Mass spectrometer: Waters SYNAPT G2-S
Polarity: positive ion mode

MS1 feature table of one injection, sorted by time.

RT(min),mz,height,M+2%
0.72,118.086,1.2e3,-
0.82,118.086,1.0e3,-
1.41,202.180,1.4e3,-
1.61,118.087,1.2e3,-
2.71,118.086,1.0e3,-
2.81,118.086,1.0e3,-
2.99,118.086,1.2e3,-
3.52,118.086,1.1e3,-
4.54,118.086,1.2e3,-
11.25,243.182,1.2e3,-
12.07,316.211,4.8e3,-
13.32,118.086,1.5e3,-
14.79,330.226,1.0e3,-
14.82,330.228,1.1e3,-
15.07,401.236,1.9e3,-
16.03,462.288,1.3e3,-
16.26,445.262,1.7e3,-
16.28,462.288,1.6e3,-
16.81,169.133,1.1e3,-
17.17,163.039,1.1e3,-
17.35,489.288,1.6e3,-
17.37,506.314,2.5e3,-
18.35,476.304,1.3e3,-
18.45,550.340,3.3e3,-
18.65,550.342,1.1e3,-
19.35,520.329,1.8e3,-
19.39,594.366,2.4e3,7
19.91,430.242,3.8e3,-
19.92,431.245,1.0e3,-
20.26,638.391,1.3e3,-
20.28,163.039,1.1e3,-
20.29,564.355,1.5e3,-
21.14,608.382,1.1e3,-
21.62,84.960,1.1e3,-
21.85,118.086,1.7e3,-
21.96,195.157,1.3e3,-
22.04,194.154,7.2e3,-
22.23,163.039,9.9e2,-
22.32,149.060,9.9e2,-
22.51,209.173,1.6e3,-
22.65,194.151,1.1e3,-
22.68,208.169,9.3e3,-
22.72,163.039,1.3e3,-
24.18,84.960,1.0e3,-
24.21,194.154,1.4e3,-
24.27,307.200,1.3e3,-
24.28,208.169,1.3e3,-
24.30,225.196,1.2e3,-
25.04,226.180,4.3e3,-
25.05,248.162,1.8e3,-
25.09,209.153,3.3e3,-
25.10,286.957,2.5e3,-
25.13,284.960,2.3e3,-
25.15,222.968,1.2e3,-
25.93,236.167,1.1e3,-
25.93,226.180,1.2e3,-
26.39,195.157,1.3e3,-
26.41,212.164,2.0e3,-
26.41,138.091,1.0e3,-
26.42,277.041,1.5e3,-
26.45,277.037,1.1e3,-
26.47,234.146,1.1e3,-
26.48,194.154,8.2e3,-
26.60,650.392,1.1e3,-
26.62,650.389,1.2e3,-
26.77,457.940,1.1e3,-
26.78,451.929,1.3e3,-
26.79,457.604,1.7e3,-
26.80,694.418,1.7e3,-
26.83,463.279,1.1e3,-
26.84,442.930,1.6e3,-
26.85,694.420,1.4e3,-
26.86,448.605,1.1e3,-
26.87,443.265,1.2e3,-
26.89,673.408,1.0e3,-
26.89,437.255,1.7e3,-
26.90,442.931,1.5e3,-
26.90,663.892,1.1e3,-
26.92,437.588,1.1e3,-
26.93,672.404,2.9e3,-
26.99,451.928,1.0e3,-
27.00,650.391,1.2e3,-
27.01,672.908,1.6e3,-
27.01,452.265,1.0e3,-
27.02,672.902,1.5e3,-
27.02,457.943,1.4e3,-
27.05,716.432,9.8e2,-
27.06,84.960,9.9e2,-
27.07,694.923,2.5e3,-
27.07,466.609,1.8e3,-
27.07,672.407,1.4e3,-
27.07,457.944,1.2e3,-
27.08,452.264,2.1e3,-
27.10,472.615,1.5e3,-
27.12,716.429,1.7e3,-
27.12,472.280,2.2e3,-
27.12,466.605,1.6e3,-
27.14,463.281,2.3e3,-
27.14,478.290,1.5e3,-
27.14,695.421,1.4e3,-
27.15,457.605,3.7e3,-
27.16,685.903,1.5e3,-
27.16,477.956,1.9e3,-
27.16,466.606,1.1e3,-
27.17,457.939,2.9e3,-
27.17,458.274,1.1e3,-
27.18,451.930,3.3e3,-
27.18,463.615,1.4e3,-
27.19,685.908,1.1e3,-
27.22,694.417,4.3e3,-
27.22,642.377,1.2e3,-
27.22,472.285,1.1e3,-
27.25,463.281,2.0e3,-
27.25,694.928,1.6e3,-
27.28,686.403,1.5e3,-
27.29,672.403,1.3e3,-
27.31,451.932,2.6e3,-
27.34,437.253,1.1e3,-
27.38,672.409,1.1e3,-
27.39,466.938,1.7e3,-
27.39,483.631,1.3e3,-
27.40,716.430,2.4e3,-
27.40,463.615,9.8e2,-
27.40,486.955,1.6e3,-
27.40,457.941,1.1e3,-
27.40,478.625,1.0e3,-
27.40,492.631,1.8e3,-
27.40,481.279,1.3e3,-
27.40,472.952,1.1e3,-
27.40,672.402,1.1e3,-
27.41,686.401,1.2e3,-
27.45,492.969,1.2e3,-
27.45,498.306,1.1e3,-
27.47,486.956,1.4e3,-
27.47,467.272,1.0e3,-
27.50,631.970,1.3e3,-
27.51,694.410,1.1e3,-
27.51,492.965,1.0e3,-
27.54,707.919,1.1e3,-
27.54,472.615,3.2e3,-
27.54,477.956,3.0e3,-
27.54,466.605,2.7e3,-
27.54,577.366,1.4e3,-
27.55,716.931,2.5e3,-
27.55,472.280,3.9e3,-
27.57,149.023,1.0e3,-
27.57,467.272,1.0e3,-
27.57,664.388,2.8e3,-
27.57,577.361,1.7e3,-
27.58,716.429,3.6e3,-
27.58,478.290,2.3e3,-
27.58,472.949,1.6e3,-
27.58,483.632,1.3e3,-
27.59,708.415,1.0e3,-
27.60,478.295,1.5e3,-
27.60,642.375,1.0e3,-
27.61,664.394,2.4e3,-
27.62,664.889,1.7e3,-
27.63,656.377,1.0e3,-
27.63,457.605,1.4e3,-
27.64,451.928,1.1e3,-
27.64,694.919,1.0e3,-
27.69,501.964,1.2e3,-
27.72,507.305,2.0e3,-
27.72,512.981,1.0e3,-
27.72,656.369,1.1e3,-
27.73,466.606,1.6e3,-
27.76,481.285,1.4e3,-
27.77,487.290,2.7e3,-
27.77,738.949,1.3e3,-
27.78,486.956,3.8e3,-
27.79,708.421,1.2e3,-
27.79,678.393,1.0e3,-
27.79,481.281,2.6e3,-
27.80,487.625,1.4e3,-
27.83,686.907,1.7e3,-
27.83,498.639,1.3e3,-
27.84,492.631,3.1e3,-
27.84,738.443,2.2e3,-
27.85,498.307,1.7e3,-
27.85,481.278,1.6e3,-
27.86,686.401,3.0e3,-
27.86,634.361,2.3e3,-
27.86,493.300,1.2e3,-
27.86,739.445,1.0e3,-
27.88,599.376,3.6e3,-
27.88,477.960,1.1e3,-
27.88,452.262,1.0e3,-
27.88,686.402,2.8e3,-
27.89,600.378,1.1e3,-
27.93,466.606,1.3e3,-
27.93,656.370,2.0e3,-
27.94,209.201,2.3e3,-
27.94,634.861,1.5e3,-
27.94,599.879,1.1e3,-
27.94,477.956,9.9e2,-
27.95,686.908,1.1e3,-
27.95,466.938,1.4e3,-
27.96,501.631,2.3e3,-
27.98,507.307,2.7e3,-
27.99,495.956,2.0e3,-
27.99,478.287,1.1e3,-
28.00,760.452,1.3e3,-
28.00,512.981,1.8e3,-
28.00,664.390,1.1e3,-
28.00,496.290,1.1e3,-
28.01,507.975,1.4e3,-
28.01,513.651,9.8e2,-
28.02,501.630,2.7e3,-
28.02,760.457,1.7e3,-
28.02,708.915,2.0e3,-
28.02,472.613,1.7e3,-
28.04,612.347,1.2e3,-
28.04,467.275,1.2e3,-
28.06,634.862,1.1e3,-
28.07,621.890,3.3e3,-
28.07,656.373,5.0e3,-
28.07,516.641,1.5e3,-
28.07,472.949,1.2e3,-
28.08,527.657,1.6e3,-
28.08,621.388,4.6e3,-
28.08,708.414,2.7e3,-
28.08,657.377,1.4e3,-
28.10,656.873,3.2e3,-
28.10,516.306,1.6e3,-
28.10,730.926,1.3e3,-
28.10,647.859,1.2e3,-
28.10,507.972,1.0e3,-
28.11,634.360,2.0e3,-
28.12,521.981,1.9e3,-
28.12,516.638,1.1e3,-
28.12,656.876,2.9e3,-
28.15,730.435,1.1e3,-
28.16,481.614,1.3e3,-
28.16,730.425,1.8e3,-
28.17,643.903,2.2e3,-
28.18,678.888,3.8e3,-
28.18,144.138,1.5e3,-
28.18,669.873,1.3e3,-
28.19,644.406,1.2e3,-
28.20,127.112,1.8e3,-
28.20,468.224,1.6e3,-
28.20,487.623,1.1e3,-
28.20,643.401,3.9e3,-
28.21,678.386,5.2e3,-
28.21,542.336,1.1e3,-
28.21,626.846,2.6e3,-
28.22,670.376,1.7e3,-
28.22,604.331,1.7e3,-
28.22,542.330,1.1e3,-
28.24,566.421,1.1e3,-
28.25,502.297,1.2e3,-
28.25,700.399,4.4e3,-
28.25,665.920,1.7e3,-
28.25,656.878,1.3e3,-
28.25,627.348,1.1e3,-
28.25,692.381,1.0e3,-
28.26,626.345,3.7e3,-
28.27,665.414,2.4e3,-
28.27,133.086,1.1e3,-
28.29,574.303,1.4e3,-
28.29,648.357,5.3e3,-
28.29,700.900,3.3e3,-
28.29,604.334,1.3e3,-
28.31,722.417,2.1e3,-
28.31,670.868,1.8e3,-
28.33,596.321,1.6e3,-
28.33,722.919,1.5e3,-
28.34,318.278,2.5e3,-
28.34,687.424,1.7e3,-
28.34,744.423,1.1e3,-
28.34,596.817,1.1e3,-
28.35,670.370,4.1e3,-
28.35,604.391,1.2e3,-
28.35,722.408,1.9e3,-
28.35,483.123,1.6e3,-
28.35,604.385,1.5e3,-
28.35,687.430,1.7e3,-
28.35,105.033,1.5e3,-
28.36,670.871,2.8e3,-
28.36,596.315,2.6e3,-
28.40,692.383,2.7e3,-
28.40,622.965,2.6e3,-
28.40,618.328,2.2e3,-
28.43,714.897,1.3e3,-
28.43,311.268,2.5e3,-
28.43,648.413,2.0e3,-
28.43,640.843,1.8e3,-
28.43,670.876,1.0e3,-
28.44,714.396,1.8e3,-
28.44,648.408,1.8e3,-
28.45,662.361,1.3e3,-
28.46,692.892,1.0e3,-
28.46,192.138,4.2e3,-
28.46,640.341,2.4e3,-
28.46,328.213,1.1e3,-
28.46,736.410,9.8e2,-
28.46,328.210,1.3e3,-
28.48,662.355,2.1e3,-
28.48,236.166,1.9e3,-
28.48,127.112,3.0e3,-
28.48,680.008,1.5e3,-
28.48,468.224,1.3e3,-
28.50,640.349,1.2e3,-
28.50,662.860,1.1e3,-
28.51,308.185,2.3e3,-
28.51,692.437,1.8e3,-
28.51,684.368,1.6e3,-
28.52,662.853,1.2e3,-
28.53,163.075,2.5e3,-
28.53,261.109,6.9e3,-
28.53,679.505,1.6e3,-
28.53,706.379,1.0e3,-
28.53,209.172,1.0e3,-
28.53,105.034,1.6e3,-
28.55,208.169,5.4e3,-
28.55,209.117,1.4e3,-
28.56,310.201,4.4e3,-
28.56,194.154,2.5e3,-
28.58,102.091,1.8e3,-
28.58,257.164,1.2e3,-
28.58,219.136,1.2e3,-
28.58,251.162,1.6e3,-
28.59,439.099,1.0e3,-
28.60,736.466,1.1e3,-
28.64,135.080,1.0e3,-
28.64,325.139,1.6e3,-
28.65,163.039,1.7e4,2
28.65,149.023,9.6e3,-
28.68,209.153,1.4e3,-
28.69,254.138,2.5e3,-
28.70,198.990,1.5e3,-
28.70,180.980,1.9e3,-
28.70,332.183,1.7e3,-
28.70,220.972,1.1e3,-
28.70,613.388,1.0e3,-
28.72,468.224,2.4e3,-
28.73,473.176,1.0e3,-
28.74,281.101,2.1e3,-
28.77,210.185,6.6e3,-
28.77,280.190,3.4e3,-
28.77,223.216,2.4e3,-
28.77,628.324,1.6e3,-
28.78,261.109,1.3e3,-
28.78,236.166,1.2e3,-
28.79,158.154,3.1e3,-
28.79,341.092,1.2e3,-
28.79,627.319,4.6e3,-
28.79,308.185,3.3e3,-
28.79,342.226,2.6e3,-
28.79,254.211,1.1e3,-
28.81,456.260,2.9e3,-
28.82,209.164,7.3e3,-
28.82,244.206,1.2e3,-
28.82,536.220,1.0e3,-
28.84,195.138,2.2e3,-
28.84,311.115,2.1e3,-
28.84,237.184,1.7e3,-
28.84,255.159,1.4e3,-
28.84,137.096,1.2e3,-
28.84,277.141,1.1e3,-
28.88,226.179,5.1e3,-
28.88,266.171,3.4e3,-
28.88,180.174,1.9e3,-
28.88,628.319,1.2e3,-
28.88,161.060,1.0e3,-
28.91,439.233,2.6e3,-
28.91,208.169,2.3e3,-
28.92,246.243,1.0e3,-
28.95,294.205,7.7e3,-
28.95,238.180,5.6e3,-
28.95,250.177,4.7e3,-
28.95,175.148,2.6e3,-
28.95,193.158,2.1e3,-
28.95,242.211,1.6e3,-
28.95,211.168,1.1e3,-
28.96,346.310,1.0e4,-
28.96,282.203,6.3e3,-
28.96,421.223,4.3e3,21
28.96,279.093,2.4e3,-
28.96,123.080,2.2e3,-
28.96,228.195,2.0e3,-
28.96,126.055,1.6e3,-
28.96,303.168,1.6e3,-
28.96,351.177,1.3e3,-
28.96,325.093,1.3e3,-
28.96,139.039,1.1e3,-
28.96,147.117,1.1e3,-
28.97,249.185,3.7e3,-
28.97,231.174,2.8e3,-
28.97,133.101,1.2e3,-
28.97,451.198,1.0e3,-
28.97,269.031,9.8e2,-
29.00,399.237,1.3e3,-
29.00,209.117,1.0e3,-
29.00,621.330,7.6e3,-
29.00,225.148,4.8e3,-
29.00,280.190,2.1e3,-
29.00,111.117,1.6e3,-
29.00,413.196,1.0e3,-
